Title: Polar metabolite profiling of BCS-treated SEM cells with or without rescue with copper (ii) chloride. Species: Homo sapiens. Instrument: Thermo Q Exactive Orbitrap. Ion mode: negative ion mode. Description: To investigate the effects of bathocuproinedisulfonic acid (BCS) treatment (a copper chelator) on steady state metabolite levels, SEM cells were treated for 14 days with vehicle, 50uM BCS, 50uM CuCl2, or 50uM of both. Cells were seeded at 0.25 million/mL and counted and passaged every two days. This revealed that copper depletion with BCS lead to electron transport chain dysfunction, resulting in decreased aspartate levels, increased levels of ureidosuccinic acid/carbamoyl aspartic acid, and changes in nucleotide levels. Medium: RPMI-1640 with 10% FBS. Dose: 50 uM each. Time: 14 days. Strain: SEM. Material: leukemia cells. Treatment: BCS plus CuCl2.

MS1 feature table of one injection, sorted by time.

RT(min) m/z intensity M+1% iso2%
6.05 153.946 3.4e5 - -
6.06 394.742 5.2e5 - -
6.06 627.950 2.3e5 - -
6.07 157.123 1.5e6 - -
6.07 167.988 5.1e5 - -
6.07 198.986 4.0e5 - -
6.09 277.991 6.3e5 - -
6.09 121.029 1.2e6 - -
6.09 256.237 3.6e5 - -
6.09 233.155 3.1e5 - -
6.09 264.160 3.1e5 - -
6.09 234.985 2.4e5 - -
6.12 129.092 6.4e5 - -
6.12 273.005 4.8e5 - -
6.12 184.961 4.4e5 - -
6.12 776.962 4.4e5 - -
6.12 261.061 2.3e5 - -
6.14 812.924 2.1e6 44 -
6.14 84.332 3.6e5 - -
6.14 88.107 2.7e5 - -
6.14 98.994 2.4e5 - -
6.16 395.050 6.2e5 - -
6.17 395.168 1.3e6 - -
6.17 258.089 3.3e5 - -
6.17 185.112 3.2e5 - -
6.17 281.248 3.0e5 - -
6.17 472.943 2.8e5 - -
6.17 201.001 2.5e5 - -
6.17 322.980 2.3e5 - -
6.17 277.944 2.1e5 - -
6.19 283.264 7.2e5 29 -
6.19 814.923 6.0e5 - -
6.19 154.996 5.5e5 - -
6.19 139.998 5.0e5 - -
6.19 197.480 3.2e5 - -
6.19 150.002 2.6e5 - -
6.19 248.973 2.5e5 - -
6.19 137.036 2.0e5 - -
6.22 106.996 3.6e5 - -
6.22 343.967 2.8e5 - -
6.22 382.983 2.6e5 - -
6.22 259.046 1.9e5 - -
6.24 306.949 2.2e5 - -
6.24 120.999 6.8e5 - -
6.24 199.991 4.1e5 - -
6.24 828.896 2.5e5 - -
6.24 606.054 2.0e5 - -
6.24 417.949 1.8e5 - -
6.24 192.030 1.8e5 - -
6.26 399.960 1.7e5 - -
6.26 122.025 3.7e5 - -
6.26 257.872 2.4e5 - -
6.26 432.922 2.0e5 - -
6.26 277.145 1.8e5 - -
6.29 128.035 9.4e5 - -
6.29 111.994 2.4e5 - -
6.29 428.934 2.3e5 - -
6.29 395.761 1.7e5 - -
6.31 199.170 6.0e5 - -
6.31 91.022 4.0e5 - -
6.31 216.979 2.0e5 - -
6.31 280.983 1.9e5 - -
6.33 396.178 1.5e5 - -
6.34 196.040 1.9e5 - -
6.34 154.048 1.8e5 - -
6.34 307.128 1.2e5 - -
6.36 626.955 3.1e5 - -
6.36 129.056 3.5e5 - -
6.36 169.988 1.9e5 - -
6.36 166.015 1.7e5 - -
6.36 330.980 1.4e5 - -
6.39 148.044 6.2e5 - -
6.39 187.042 4.0e5 - -
6.39 427.940 2.9e5 - -
6.39 834.904 2.5e5 - -
6.39 135.971 2.4e5 - -
6.39 156.001 2.4e5 - -
6.39 213.982 1.5e5 - -
6.39 99.008 1.5e5 - -
6.41 761.971 1.1e6 - -
6.41 171.139 6.3e5 - -
6.41 353.007 6.1e5 - -
6.41 199.018 2.4e5 - -
6.41 303.045 1.7e5 - -
6.41 576.918 1.4e5 - -
6.41 306.843 1.2e5 - -
6.44 227.202 3.3e5 - -
6.44 106.996 2.8e5 - -
6.44 153.991 2.6e5 - -
6.44 108.003 2.5e5 - -
6.44 229.977 2.4e5 - -
6.44 197.913 1.3e5 - -
6.44 84.554 1.2e5 - -
6.46 394.987 1.1e6 - -
6.46 84.333 8.9e5 - -
6.46 203.083 6.8e5 - -
6.46 350.004 2.7e5 - -
6.46 84.444 2.4e5 - -
6.46 244.985 1.9e5 - -
6.46 444.972 1.7e5 - -
6.46 494.971 1.6e5 - -
6.46 277.944 1.5e5 - -
6.46 353.018 1.4e5 - -
6.46 98.993 1.1e5 - -
6.49 348.996 6.9e5 - -
6.49 105.019 2.2e5 - -
6.49 158.127 2.0e5 - -
6.49 88.004 1.9e5 - -
6.49 398.809 1.5e5 - -
6.49 167.988 1.4e5 - -
6.49 76.970 1.3e5 - -
6.49 289.056 1.0e5 - -
6.51 143.108 1.3e6 - -
6.51 154.058 1.3e6 - -
6.51 207.051 1.2e5 - -
6.53 368.010 6.4e5 - -
6.53 363.012 3.2e5 - -
6.53 198.986 2.2e5 - -
6.53 295.885 1.7e5 - -
6.53 198.060 1.2e5 - -
6.53 80.891 1.1e5 - -
6.56 458.903 8.9e5 - -
6.56 286.920 5.2e5 - -
6.56 391.181 1.6e5 - -
6.56 194.989 1.5e5 - -
6.56 200.986 1.3e5 - -
6.56 239.060 1.1e5 - -
6.56 201.040 1.0e5 - -
6.58 101.061 4.8e5 - -
6.58 275.029 3.2e5 - -
6.58 275.130 1.2e5 - -
6.58 87.996 1.2e5 - -
6.58 354.011 1.1e5 - -
6.58 157.062 1.0e5 - -
6.61 94.980 1.1e6 - -
6.61 171.103 4.6e5 - -
6.61 220.179 3.0e5 - -
6.61 172.958 1.8e5 - -
6.61 157.051 1.4e5 - -
6.61 159.015 1.4e5 - -
6.61 135.986 1.3e5 - -
6.63 182.989 3.0e5 - -
6.63 274.006 2.4e5 - -
6.63 744.989 2.4e5 - -
6.63 80.891 1.9e5 - -
6.63 303.045 1.8e5 - -
6.63 275.134 1.7e5 - -
6.63 124.022 1.6e5 - -
6.63 187.098 1.4e5 - -
6.63 136.040 1.3e5 - -
6.63 168.008 1.1e5 - -
6.66 509.014 2.5e5 - -
6.66 98.025 2.1e5 - -
6.66 170.020 2.0e5 - -
6.66 426.992 1.9e5 - -
6.66 243.051 1.7e5 - -
6.66 574.082 1.5e5 - -
6.66 367.990 1.5e5 - -
6.66 207.023 1.3e5 - -
6.66 169.015 1.1e5 - -
6.68 363.189 1.1e5 - -
6.68 780.953 8.0e5 - -
6.68 460.900 5.0e5 - -
6.68 699.021 2.4e5 - -
6.68 154.003 2.4e5 - -
6.68 161.036 2.0e5 - -
6.68 197.996 2.0e5 - -
6.68 213.982 1.6e5 - -
6.68 562.990 1.6e5 - -
6.68 262.013 1.4e5 - -
6.70 593.978 5.0e5 38 -
6.71 395.172 3.3e5 - -
6.71 154.996 2.4e5 - -
6.71 146.025 1.9e5 - -
6.71 185.082 1.8e5 - -
6.71 201.113 1.5e5 - -
6.71 169.087 1.5e5 - -
6.73 362.956 2.3e5 - -
6.73 121.029 1.4e6 - -
6.73 781.955 3.8e5 - -
6.73 459.905 1.8e5 - -
6.73 145.051 1.7e5 - -
6.73 177.092 1.2e5 - -
6.73 221.067 1.1e5 - -
6.76 270.101 3.5e5 - -
6.76 153.989 2.4e5 - -
6.76 320.007 2.0e5 - -
6.76 166.015 2.0e5 - -
6.76 199.991 1.8e5 - -
6.76 185.969 1.4e5 - -
6.76 494.970 1.3e5 - -
6.76 135.045 1.3e5 - -
6.76 154.014 1.1e5 - -
6.78 395.049 1.5e5 - -
6.78 394.987 5.2e5 - -
6.78 369.003 4.1e5 - -
6.78 362.815 1.7e5 - -
6.78 796.926 1.6e5 - -
6.78 274.895 1.4e5 - -
6.81 151.981 3.3e5 - -
